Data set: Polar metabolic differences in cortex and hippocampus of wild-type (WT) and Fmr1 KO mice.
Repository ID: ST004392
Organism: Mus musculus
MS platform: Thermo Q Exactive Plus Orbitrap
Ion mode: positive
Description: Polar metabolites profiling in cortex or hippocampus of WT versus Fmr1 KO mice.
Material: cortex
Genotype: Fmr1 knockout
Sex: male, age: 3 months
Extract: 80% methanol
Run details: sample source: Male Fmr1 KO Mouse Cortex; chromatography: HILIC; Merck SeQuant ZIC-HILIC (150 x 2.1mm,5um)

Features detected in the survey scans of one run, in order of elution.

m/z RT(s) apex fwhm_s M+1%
536.165 7 3.0e4 6 -
105.954 9 6.2e5 6 -
224.914 9 4.9e5 9 -
226.912 9 3.9e5 9 -
274.097 9 2.1e5 7 -
228.911 9 8.3e4 9 -
355.104 9 5.0e4 15 -
212.106 12 4.6e4 10 -
167.118 12 4.3e4 16 -
194.154 12 4.1e4 53 -
237.196 12 2.7e4 10 -
174.091 13 1.8e5 6 -
366.210 13 2.5e4 12 -
283.175 15 3.1e4 10 -
185.082 15 3.0e4 7 -
391.284 16 3.8e4 50 -
192.160 16 3.0e4 12 -
119.086 18 5.1e5 29 -
121.029 18 3.9e4 54 -
147.076 18 3.4e4 10 -
217.106 19 4.9e4 19 -
195.113 19 3.3e4 18 -
536.165 19 2.7e4 16 -
95.050 21 3.0e4 10 -
196.080 21 2.6e4 12 -
186.124 22 3.3e4 10 -
209.154 22 2.7e4 16 -
74.099 23 8.3e4 12 -
118.090 23 5.4e4 13 -
160.076 23 3.8e4 29 -
138.103 23 3.7e4 69 -
384.039 23 3.7e4 12 -
174.055 23 3.6e4 7 -
96.081 23 3.4e4 7 -
163.098 23 3.4e4 23 -
150.066 23 3.3e4 10 -
88.079 23 3.2e4 15 -
201.204 23 3.1e4 13 -
105.954 25 4.4e5 10 -
224.914 25 2.9e5 13 -
226.913 25 2.4e5 13 -
73.077 25 2.0e5 12 -
98.072 25 1.6e5 10 -
121.966 25 1.3e5 12 -
232.040 25 9.0e4 32 -
276.096 25 8.9e4 26 -
123.965 25 8.0e4 36 -
147.092 25 6.6e4 22 -
145.979 25 6.1e4 34 -
302.129 25 6.0e4 10 -
190.050 25 6.0e4 48 -
170.060 25 5.3e4 28 -
438.168 25 5.2e4 25 -
176.875 25 4.1e4 16 -
251.054 25 3.6e4 23 -
200.128 25 3.0e4 28 -
185.082 25 2.9e4 10 -
282.279 25 2.8e4 20 -
176.107 25 2.8e4 15 -
177.055 25 2.7e4 15 -
203.184 26 3.0e4 26 -
187.097 28 4.4e4 60 -
148.097 29 3.2e4 31 -
101.071 29 3.1e4 31 -
263.081 31 3.4e4 13 -
151.075 31 3.3e4 16 -
168.066 31 3.1e4 20 -
155.082 31 3.1e4 15 -
167.093 31 3.0e4 19 -
149.074 34 1.6e5 7 -
371.081 34 1.5e5 9 -
329.071 34 9.0e4 16 -
355.104 34 7.0e4 16 -
158.090 34 5.2e4 34 -
156.081 34 4.6e4 19 -
165.139 34 4.4e4 44 -
106.065 34 3.8e4 19 -
182.009 34 2.9e4 16 -
213.123 34 2.7e4 12 -
79.042 34 2.6e4 13 -
206.025 35 2.5e5 6 -
198.080 35 1.3e5 16 -
152.022 35 8.2e4 22 -
94.930 35 6.2e4 20 -
136.087 35 5.9e4 12 -
169.097 35 3.8e4 48 -
184.170 35 3.4e4 15 -
550.628 35 3.3e4 54 -
134.118 35 3.0e4 16 -
134.060 37 5.2e4 64 -
291.253 37 4.1e4 19 -
181.097 37 3.8e4 34 -
230.248 37 3.7e4 67 -
175.098 37 3.3e4 10 -
137.025 38 3.1e4 22 -
217.107 39 4.7e4 34 -
235.080 41 3.7e4 25 -
103.087 41 3.3e4 48 -
198.113 41 3.2e4 10 -
140.070 41 2.9e4 12 -
161.132 41 2.6e4 19 -
105.954 42 5.3e5 6 -
409.271 42 4.8e5 16 23
236.028 42 3.8e5 6 -
243.185 42 3.3e5 16 -
411.094 42 3.1e5 6 -
369.084 42 3.1e5 6 -
280.036 42 3.0e5 6 -
274.097 42 2.5e5 6 -
224.914 42 2.4e5 12 -
226.913 42 2.2e5 12 -
133.076 42 2.1e5 6 -
327.073 42 1.8e5 6 -
121.966 42 1.7e5 12 -
206.025 42 1.7e5 6 -
129.048 42 1.6e5 12 -
238.026 42 1.6e5 6 -
127.123 42 1.5e5 15 -
413.092 42 1.5e5 6 -
150.077 42 1.5e5 16 -
213.138 42 1.4e5 16 -
371.081 42 1.4e5 6 -
382.041 42 1.3e5 9 -
302.129 42 7.9e4 12 -
212.105 42 6.4e4 18 -
169.072 42 6.3e4 20 -
118.091 42 5.7e4 36 -
202.217 42 5.5e4 42 -
167.118 42 4.1e4 15 -
239.248 42 4.0e4 32 -
214.216 42 4.0e4 23 -
226.216 42 3.9e4 53 -
154.098 42 3.8e4 22 -
160.076 42 3.8e4 35 -
181.060 42 3.7e4 13 -
264.195 42 3.3e4 25 -
174.055 42 3.2e4 12 -
463.198 44 9.2e4 31 -
177.055 44 4.2e4 38 -
96.081 44 3.9e4 9 -
188.092 44 3.5e4 22 -
168.102 44 2.9e4 20 -
162.091 44 2.5e4 10 -
283.175 45 3.5e4 34 -
105.111 47 6.8e5 6 -
92.037 47 4.7e5 23 -
277.105 47 6.1e4 69 -
149.082 47 4.3e4 48 -
94.930 47 4.2e4 12 -
101.071 47 4.2e4 35 -
187.144 47 4.0e4 22 -
211.126 47 3.7e4 15 -
130.154 47 3.5e4 19 -
186.149 47 2.9e4 34 -
137.082 48 4.0e4 32 -
114.092 50 7.2e5 52 -
74.072 50 3.2e5 13 -
339.264 50 2.6e4 9 -
156.081 51 4.9e4 10 -
106.065 51 4.4e4 10 -
438.168 51 4.3e4 10 -
222.149 51 3.1e4 25 -
167.107 51 3.1e4 7 -
258.243 51 3.1e4 10 -
155.082 51 2.5e4 9 -
242.248 53 3.1e4 17 -
135.117 53 2.7e4 22 -
201.112 53 2.4e4 9 -
217.107 56 4.7e4 28 -
137.096 57 2.7e4 35 -
130.065 58 3.8e4 13 -
144.102 58 3.6e4 31 -
260.194 58 3.2e4 25 -
184.170 58 2.8e4 10 -
163.098 60 4.6e4 45 -
167.093 60 4.2e4 20 -
138.066 60 4.2e4 35 -
140.071 60 4.1e4 28 -
156.050 60 3.6e4 44 -
165.048 60 3.5e4 10 -
136.084 60 3.4e4 41 -
140.107 60 3.1e4 7 -
139.112 60 3.0e4 15 -
109.065 60 2.6e4 9 -
173.165 60 2.5e4 23 -
242.158 60 2.5e4 9 -
235.206 60 2.5e4 18 -
224.914 63 5.9e5 7 -
226.913 63 5.4e5 7 -
105.954 63 4.9e5 7 -
92.037 63 4.5e5 22 -
121.966 63 2.1e5 7 -
123.965 63 9.9e4 12 -
131.962 63 9.4e4 15 -
228.196 63 3.8e4 42 -
173.156 63 3.7e4 19 -
198.112 63 3.7e4 26 -
235.913 63 3.3e4 9 -
186.124 63 3.2e4 22 -
284.331 63 2.9e4 19 -
136.022 64 3.7e5 15 -
274.097 64 1.7e5 12 -
187.107 64 6.1e4 67 -
167.118 64 4.5e4 20 -
96.081 64 4.4e4 25 -
170.060 64 4.2e4 19 -
238.167 64 3.7e4 26 -
332.185 64 3.6e4 10 -
206.067 64 3.5e4 50 -
203.107 64 3.2e4 12 -
154.098 64 3.1e4 22 -
102.055 66 4.1e4 28 -
209.154 66 3.7e4 36 -
165.113 66 2.5e4 10 -
278.038 67 4.9e5 9 8
423.130 67 2.5e5 13 -
369.084 67 1.9e5 9 -
411.094 67 1.8e5 12 -
425.128 67 1.6e5 9 -
327.073 67 1.4e5 6 -
371.081 67 1.1e5 13 -
130.163 67 4.3e4 35 -
160.103 67 4.3e4 15 -
189.122 67 4.0e4 36 -
225.138 67 4.0e4 15 -
158.090 67 3.9e4 13 -
160.170 67 3.8e4 15 -
225.123 67 3.4e4 12 -
150.103 67 3.3e4 15 -
271.226 67 2.9e4 50 -
223.169 67 2.8e4 12 -
288.955 69 3.9e4 44 -
291.253 69 3.8e4 13 -
92.058 69 3.1e4 17 -
203.184 69 3.0e4 12 -
164.115 69 3.0e4 34 -
170.154 69 2.9e4 20 -
383.330 70 3.4e4 41 -
97.065 70 3.4e4 32 -
550.628 70 2.9e4 10 -
219.186 70 2.8e4 7 -
255.232 72 5.0e4 67 -
82.066 72 3.6e4 22 -
186.149 72 2.8e4 10 -
155.070 72 2.5e4 12 -
165.091 72 2.5e4 9 -
173.165 72 2.2e4 9 -
235.080 73 3.9e4 12 -
119.086 74 4.9e5 126 -
222.112 74 5.2e4 44 -
277.180 74 4.6e4 28 -
148.097 74 4.0e4 29 -
123.041 74 3.8e4 42 -
121.065 74 3.6e4 7 -
283.175 74 2.8e4 10 -
174.149 76 3.5e4 44 -
153.091 76 3.3e4 50 -
194.154 76 2.7e4 12 -
130.164 77 6.7e4 32 -
79.042 77 2.9e4 15 -
131.156 79 4.4e4 31 -
127.123 80 1.8e5 6 -
212.084 80 7.4e4 20 -
141.102 80 3.4e4 13 -
212.091 82 1.9e5 13 -
858.524 82 1.2e5 6 -
902.575 83 1.6e5 9 -
885.548 83 1.6e5 9 46
726.588 83 1.6e5 22 54
859.531 83 1.6e5 10 51
744.595 83 1.3e5 13 -
816.575 83 9.9e4 6 -
880.512 83 6.7e4 6 -
475.297 83 6.3e4 7 -
222.116 83 5.0e4 7 -
904.590 85 7.3e5 12 62
599.503 85 6.6e5 10 47
887.564 85 5.2e5 10 55
762.529 85 4.4e5 10 46
577.519 85 4.0e5 10 47
548.334 85 3.7e5 16 38
788.544 85 3.6e5 12 42
625.519 85 3.2e5 10 57
562.350 85 3.1e5 12 35
840.576 85 2.9e5 12 63
92.949 85 2.8e5 9 -
876.559 85 2.6e5 7 44
651.534 85 2.3e5 10 49
834.529 85 2.2e5 9 37
774.539 85 2.1e5 19 -
551.504 85 1.9e5 7 -
86.951 85 1.7e5 9 -
81.729 85 1.6e5 12 -
93.060 85 1.4e5 9 -
884.542 85 1.4e5 9 -
808.510 85 8.7e4 7 -
623.503 85 7.2e4 9 -
92.947 85 5.9e4 6 -
485.289 86 5.4e5 10 35
790.561 86 4.9e5 12 47
812.545 86 4.4e5 12 39
502.316 86 4.1e5 9 28
564.535 86 2.6e5 20 46
84.507 86 2.6e5 7 -
223.063 86 2.1e5 9 -
313.273 86 1.9e5 39 -
133.101 86 1.4e5 50 -
554.176 86 1.3e5 7 -
658.540 86 1.2e5 10 -
708.511 86 1.2e5 9 -
628.194 86 1.1e5 12 -
530.348 86 9.3e4 6 -
702.212 86 9.1e4 9 -
660.555 86 8.6e4 13 -
776.231 86 8.1e4 10 -
736.544 86 7.8e4 6 -
605.550 86 7.5e4 7 -
810.523 86 7.3e4 9 -
590.382 86 6.9e4 6 -
792.671 86 6.7e4 19 -
536.165 86 6.2e4 14 -
680.480 88 4.1e5 12 56
353.196 88 3.6e5 16 -
338.341 88 3.3e5 23 28
724.527 88 3.2e5 19 49
312.326 88 2.6e5 17 -
371.101 88 2.6e5 9 30
740.521 88 2.2e5 16 38
622.407 88 1.9e5 10 -
399.250 88 1.9e5 20 -
774.566 88 1.5e5 7 -
634.540 88 1.3e5 17 -
368.389 88 1.2e5 7 -
532.339 88 1.2e5 13 -
608.391 88 1.2e5 22 -
297.082 88 1.1e5 10 -
445.120 88 1.0e5 7 -
650.439 88 1.0e5 10 -
89.730 88 9.0e4 9 -
340.357 88 8.5e4 13 -
704.519 88 8.3e4 6 -
149.045 88 8.1e4 7 -
73.717 88 8.0e4 9 -
499.269 88 8.0e4 10 -
779.575 88 7.3e4 22 -
528.410 88 6.9e4 10 -
850.250 88 6.4e4 14 -
518.311 88 6.3e4 12 -
832.584 89 6.6e5 12 54
777.561 89 4.1e5 20 -
703.574 89 3.8e5 14 -
746.605 89 3.4e5 32 48
86.952 89 3.1e5 9 -
341.305 89 2.6e5 32 35
81.394 89 1.7e5 13 -
594.376 89 1.5e5 32 -
780.553 89 1.5e5 13 -
520.303 89 1.4e5 13 -
87.063 89 1.3e5 12 -
326.341 89 1.2e5 10 -
804.553 89 1.1e5 7 -
355.070 89 1.0e5 14 -
484.384 89 9.5e4 14 -
89.842 89 8.6e4 9 -
190.144 89 8.3e4 17 -
756.552 89 8.0e4 14 -
88.061 89 7.3e4 17 -
92.733 89 6.5e4 6 -
802.594 89 6.2e4 7 -
610.335 89 6.2e4 10 -
84.620 90 5.9e5 16 -
449.348 90 5.7e5 9 24
505.411 90 4.3e5 10 37
81.730 90 4.3e5 19 -
699.245 90 3.3e5 7 28
773.944 90 3.2e5 9 83
421.317 90 2.7e5 10 -
720.554 90 2.3e5 16 47
81.617 90 2.3e5 17 -
90.066 90 1.9e5 12 -
838.630 90 1.5e5 17 53
718.573 90 1.4e5 13 -
580.361 90 1.3e5 30 -
774.600 90 1.2e5 17 -
747.572 90 1.2e5 23 -
90.178 90 1.1e5 13 -
78.504 90 1.1e5 12 -
730.539 90 1.0e5 9 -
87.400 90 9.6e4 12 -
81.841 90 8.9e4 20 -
719.541 90 8.4e4 22 -
84.285 90 8.4e4 9 -
84.732 90 8.2e4 12 -
468.389 90 8.0e4 10 -
512.415 90 7.4e4 12 -
498.400 90 6.0e4 9 -
424.363 90 5.0e4 9 -
83.169 90 4.8e4 10 -
796.584 92 2.5e5 22 54
298.310 92 2.4e5 26 -
